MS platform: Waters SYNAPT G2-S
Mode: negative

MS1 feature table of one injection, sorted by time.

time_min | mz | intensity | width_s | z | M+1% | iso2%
4.61 | 333.622 | 3.0e2 | 19 | - | - | -
4.61 | 433.118 | 3.0e2 | 8 | - | - | -
4.63 | 509.151 | 2.7e3 | 5 | 1 | 23 | -
4.63 | 435.225 | 1.8e3 | 5 | 1 | 17 | -
4.63 | 598.304 | 1.7e3 | 5 | - | - | -
4.63 | 515.166 | 1.2e3 | 6 | - | - | -
4.63 | 419.997 | 1.1e3 | 6 | - | - | -
4.63 | 426.148 | 9.9e2 | 5 | - | - | -
4.63 | 457.188 | 9.2e2 | 5 | - | - | -
4.63 | 336.992 | 8.9e2 | 5 | - | - | -
4.63 | 368.034 | 8.2e2 | 6 | - | - | -
4.63 | 322.037 | 6.9e2 | 6 | - | - | -
4.63 | 543.116 | 6.4e2 | 6 | - | - | -
4.63 | 515.088 | 5.4e2 | 9 | - | - | -
4.63 | 394.153 | 4.1e2 | 7 | - | - | -
4.64 | 335.022 | 4.0e3 | 6 | - | - | -
4.64 | 254.101 | 1.6e3 | 9 | - | - | -
4.64 | 316.072 | 9.5e2 | 6 | - | - | -
4.64 | 337.013 | 5.2e2 | 14 | - | - | -
4.64 | 215.002 | 5.0e2 | 34 | - | - | -
4.64 | 405.213 | 4.4e2 | 4 | - | - | -
4.64 | 295.129 | 4.2e2 | 8 | - | - | -
4.64 | 359.171 | 4.2e2 | 4 | - | - | -
4.64 | 331.038 | 3.1e2 | 5 | - | - | -
4.66 | 254.140 | 4.1e3 | 4 | 1 | 18 | -
4.66 | 285.171 | 1.5e3 | 4 | - | - | -
4.66 | 255.067 | 1.0e3 | 19 | 1 | 23 | -
4.66 | 508.224 | 8.7e2 | 16 | - | - | -
4.66 | 374.090 | 5.2e2 | 4 | - | - | -
4.66 | 393.155 | 3.5e2 | 7 | - | - | -
4.66 | 691.190 | 3.2e2 | 19 | - | - | -
4.68 | 433.209 | 3.2e3 | 5 | 1 | 21 | -
4.68 | 236.092 | 3.9e2 | 23 | - | - | -
4.68 | 553.159 | 3.7e2 | 4 | - | - | -
4.68 | 333.729 | 3.6e2 | 17 | - | - | -
4.68 | 531.177 | 3.5e2 | 4 | - | - | -
4.70 | 267.161 | 4.9e3 | 4 | - | - | -
4.70 | 419.099 | 1.7e3 | 5 | - | - | -
4.70 | 223.040 | 1.3e3 | 31 | - | - | -
4.70 | 612.204 | 4.5e2 | 10 | - | - | -
4.70 | 333.746 | 3.3e2 | 13 | - | - | -
4.70 | 165.092 | 3.1e2 | 4 | - | - | -
4.70 | 333.682 | 3.1e2 | 8 | - | - | -
4.71 | 263.129 | 2.7e3 | 5 | - | - | -
4.71 | 689.006 | 1.1e3 | 16 | 1 | 40 | -
4.71 | 219.139 | 1.0e3 | 4 | - | - | -
4.71 | 333.663 | 3.6e2 | 9 | - | - | -
4.71 | 454.953 | 3.6e2 | 21 | - | - | -
4.73 | 261.113 | 4.8e3 | 6 | - | - | -
4.73 | 514.235 | 1.8e3 | 9 | 1 | 24 | -
4.73 | 262.113 | 1.4e3 | 8 | - | - | -
4.73 | 247.059 | 1.1e3 | 6 | - | - | -
4.73 | 243.103 | 1.0e3 | 6 | - | - | -
4.73 | 563.176 | 8.9e2 | 5 | - | - | -
4.73 | 282.135 | 8.5e2 | 8 | - | - | -
4.73 | 184.098 | 8.4e2 | 7 | - | - | -
4.73 | 475.089 | 8.0e2 | 7 | 1 | 24 | -
4.73 | 199.098 | 7.6e2 | 18 | - | - | -
4.73 | 137.097 | 6.2e2 | 4 | - | - | -
4.73 | 381.063 | 5.7e2 | 4 | - | - | -
4.73 | 181.087 | 5.5e2 | 4 | - | - | -
4.73 | 690.006 | 4.5e2 | 15 | - | - | -
4.73 | 572.907 | 4.4e2 | 13 | - | - | -
4.73 | 252.042 | 4.4e2 | 23 | - | - | -
4.73 | 445.210 | 3.5e2 | 10 | - | - | -
4.73 | 513.237 | 2.8e2 | 8 | - | - | -
4.75 | 452.958 | 2.8e3 | 20 | - | - | -
4.75 | 387.203 | 2.6e3 | 5 | 1 | 24 | -
4.75 | 361.151 | 2.5e3 | 5 | - | - | -
4.75 | 224.047 | 1.3e3 | 30 | - | - | -
4.75 | 389.146 | 9.4e2 | 7 | - | - | -
4.75 | 383.172 | 6.8e2 | 5 | - | - | -
4.75 | 238.109 | 6.8e2 | 6 | - | - | -
4.75 | 462.968 | 4.8e2 | 14 | - | - | -
4.75 | 515.236 | 4.5e2 | 8 | - | - | -
4.75 | 329.102 | 4.2e2 | 4 | - | - | -
4.75 | 251.096 | 4.0e2 | 11 | - | - | -
4.75 | 199.113 | 3.3e2 | 6 | - | - | -
4.75 | 337.019 | 3.1e2 | 37 | - | - | -
4.75 | 349.187 | 2.8e2 | 5 | - | - | -
4.76 | 363.167 | 8.9e2 | 6 | - | - | -
4.76 | 208.053 | 6.2e2 | 26 | - | - | -
4.76 | 197.060 | 4.9e2 | 12 | - | - | -
4.76 | 333.701 | 3.4e2 | 31 | - | - | -
4.79 | 198.113 | 2.5e3 | 5 | - | - | -
4.79 | 336.009 | 2.5e3 | 29 | - | - | -
4.79 | 195.045 | 1.0e3 | 28 | - | - | -
4.79 | 265.145 | 7.3e2 | 6 | - | - | -
4.79 | 405.178 | 4.4e2 | 7 | - | - | -
4.79 | 400.995 | 4.2e2 | 10 | - | - | -
4.79 | 695.182 | 3.3e2 | 12 | - | - | -
4.79 | 462.960 | 3.0e2 | 9 | - | - | -
4.79 | 253.145 | 2.8e2 | 16 | - | - | -
4.79 | 510.048 | 2.8e2 | 10 | - | - | -
4.81 | 361.188 | 2.3e3 | 6 | 1 | 16 | -
4.81 | 385.188 | 1.4e3 | 8 | 1 | 22 | -
4.81 | 453.961 | 6.2e2 | 21 | - | - | -
4.81 | 463.184 | 3.6e2 | 8 | - | - | -
4.81 | 271.155 | 3.5e2 | 13 | - | - | -
4.81 | 542.036 | 3.5e2 | 13 | - | - | -
4.83 | 347.172 | 2.2e3 | 5 | 1 | 14 | -
4.83 | 377.198 | 2.2e3 | 5 | 1 | 24 | -
4.83 | 343.087 | 5.4e2 | 6 | - | - | -
4.83 | 337.124 | 3.0e2 | 5 | - | - | -
4.84 | 333.628 | 3.9e2 | 9 | - | - | -
4.84 | 261.098 | 3.0e2 | 21 | - | - | -
4.86 | 186.114 | 4.7e3 | 5 | 1 | 9 | -
4.86 | 488.161 | 3.6e3 | 5 | 1 | 25 | -
4.86 | 359.119 | 1.2e3 | 4 | - | - | -
4.86 | 586.130 | 9.2e2 | 6 | - | - | -
4.86 | 459.094 | 9.1e2 | 6 | 1 | 29 | -
4.86 | 306.064 | 8.1e2 | 3 | - | - | -
4.86 | 473.147 | 5.5e2 | 4 | - | - | -
4.86 | 301.146 | 3.4e2 | 4 | - | - | -
4.86 | 196.053 | 3.3e2 | 7 | - | - | -
4.86 | 333.672 | 3.0e2 | 22 | - | - | -
4.88 | 284.151 | 7.3e2 | 4 | - | - | -
4.88 | 376.145 | 5.7e2 | 13 | - | - | -
4.88 | 134.894 | 4.6e2 | 11 | - | - | -
4.88 | 347.209 | 4.5e2 | 6 | - | - | -
4.88 | 364.996 | 4.1e2 | 4 | - | - | -
4.88 | 333.645 | 3.2e2 | 12 | - | - | -
4.88 | 695.175 | 3.0e2 | 19 | - | - | -
4.90 | 351.019 | 2.7e3 | 28 | 1 | 20 | -
4.90 | 531.177 | 1.5e3 | 5 | - | - | -
4.90 | 257.175 | 1.1e3 | 5 | - | - | -
4.90 | 553.158 | 9.6e2 | 6 | - | - | -
4.90 | 209.060 | 7.8e2 | 33 | - | - | -
4.90 | 474.126 | 6.3e2 | 5 | - | - | -
4.90 | 509.111 | 6.0e2 | 5 | 1 | 35 | -
4.90 | 501.196 | 5.3e2 | 4 | - | - | -
4.90 | 210.077 | 5.0e2 | 4 | - | - | -
4.90 | 729.183 | 4.5e2 | 5 | - | - | -
4.90 | 411.167 | 4.3e2 | 7 | - | - | -
4.90 | 555.110 | 4.2e2 | 8 | - | - | -
4.90 | 365.022 | 4.0e2 | 17 | 1 | 30 | -
4.90 | 196.050 | 3.5e2 | 20 | - | - | -
4.90 | 607.068 | 2.9e2 | 5 | - | - | -
4.91 | 425.183 | 4.2e3 | 6 | 1 | 26 | -
4.91 | 493.138 | 4.0e3 | 5 | 1 | 24 | -
4.91 | 441.175 | 2.6e3 | 5 | 1 | 21 | -
4.91 | 747.384 | 2.3e3 | 4 | - | - | -
4.91 | 515.121 | 7.8e2 | 5 | - | - | -
4.91 | 439.162 | 7.5e2 | 4 | - | - | -
4.91 | 391.197 | 7.1e2 | 7 | - | - | -
4.91 | 577.121 | 4.9e2 | 11 | 1 | 47 | -
4.91 | 409.163 | 4.3e2 | 7 | - | - | -
4.91 | 613.090 | 4.0e2 | 4 | - | - | -
4.91 | 395.170 | 3.8e2 | 7 | - | - | -
4.91 | 419.193 | 3.0e2 | 6 | - | - | -
4.93 | 323.162 | 9.5e2 | 6 | - | - | -
4.93 | 321.156 | 6.6e2 | 10 | - | - | -
4.93 | 219.140 | 6.3e2 | 5 | - | - | -
4.93 | 218.979 | 4.0e2 | 13 | - | - | -
4.95 | 263.129 | 3.9e3 | 5 | 1 | 17 | -
4.95 | 271.061 | 2.9e2 | 14 | - | - | -
4.98 | 360.074 | 7.5e2 | 6 | - | - | -
4.98 | 273.172 | 6.6e2 | 6 | - | - | -
4.98 | 444.189 | 6.1e2 | 5 | - | - | -
4.98 | 183.103 | 3.8e2 | 5 | - | - | -
4.98 | 240.043 | 3.6e2 | 18 | - | - | -
4.98 | 389.125 | 3.3e2 | 6 | - | - | -
4.98 | 218.906 | 3.1e2 | 42 | - | - | -
4.99 | 243.124 | 3.3e3 | 6 | 1 | 13 | -
4.99 | 361.151 | 2.7e3 | 6 | 1 | 21 | -
4.99 | 429.214 | 1.1e3 | 6 | - | - | -
4.99 | 365.019 | 7.8e2 | 30 | - | - | -
4.99 | 288.129 | 5.7e2 | 5 | - | - | -
4.99 | 454.960 | 4.8e2 | 6 | - | - | -
4.99 | 204.067 | 4.0e2 | 5 | - | - | -
4.99 | 299.023 | 3.7e2 | 6 | - | - | -
4.99 | 510.042 | 3.6e2 | 11 | - | - | -
4.99 | 265.106 | 3.5e2 | 6 | - | - | -
4.99 | 203.069 | 3.4e2 | 4 | - | - | -
4.99 | 266.139 | 3.4e2 | 9 | - | - | -
5.01 | 199.098 | 3.5e3 | 6 | 1 | 12 | -
5.01 | 221.080 | 2.9e3 | 6 | - | - | -
5.01 | 223.062 | 2.5e3 | 4 | - | - | -
5.01 | 319.048 | 1.4e3 | 4 | - | - | -
5.01 | 461.074 | 1.3e3 | 8 | 1 | 28 | -
5.01 | 443.067 | 9.2e2 | 5 | - | - | -
5.01 | 341.029 | 6.9e2 | 6 | - | - | -
5.01 | 245.043 | 4.7e2 | 6 | - | - | -
5.01 | 417.215 | 4.5e2 | 7 | - | - | -
5.01 | 507.156 | 4.4e2 | 5 | - | - | -
5.01 | 179.072 | 4.4e2 | 4 | - | - | -
5.01 | 135.081 | 4.0e2 | 5 | - | - | -
5.01 | 221.119 | 3.7e2 | 9 | - | - | -
5.01 | 343.011 | 3.6e2 | 4 | - | - | -
5.01 | 391.104 | 3.5e2 | 7 | - | - | -
5.01 | 333.634 | 3.4e2 | 8 | - | - | -
5.01 | 167.051 | 3.2e2 | 26 | - | - | -
5.01 | 197.118 | 3.1e2 | 18 | - | - | -
5.03 | 385.188 | 3.0e3 | 5 | 1 | 18 | -
5.03 | 268.156 | 2.2e3 | 5 | 1 | 18 | -
5.03 | 381.230 | 9.3e2 | 4 | - | - | -
5.03 | 663.269 | 8.9e2 | 4 | - | - | -
5.03 | 483.107 | 4.8e2 | 5 | - | - | -
5.03 | 761.238 | 4.1e2 | 5 | - | - | -
5.03 | 363.203 | 4.0e2 | 5 | - | - | -
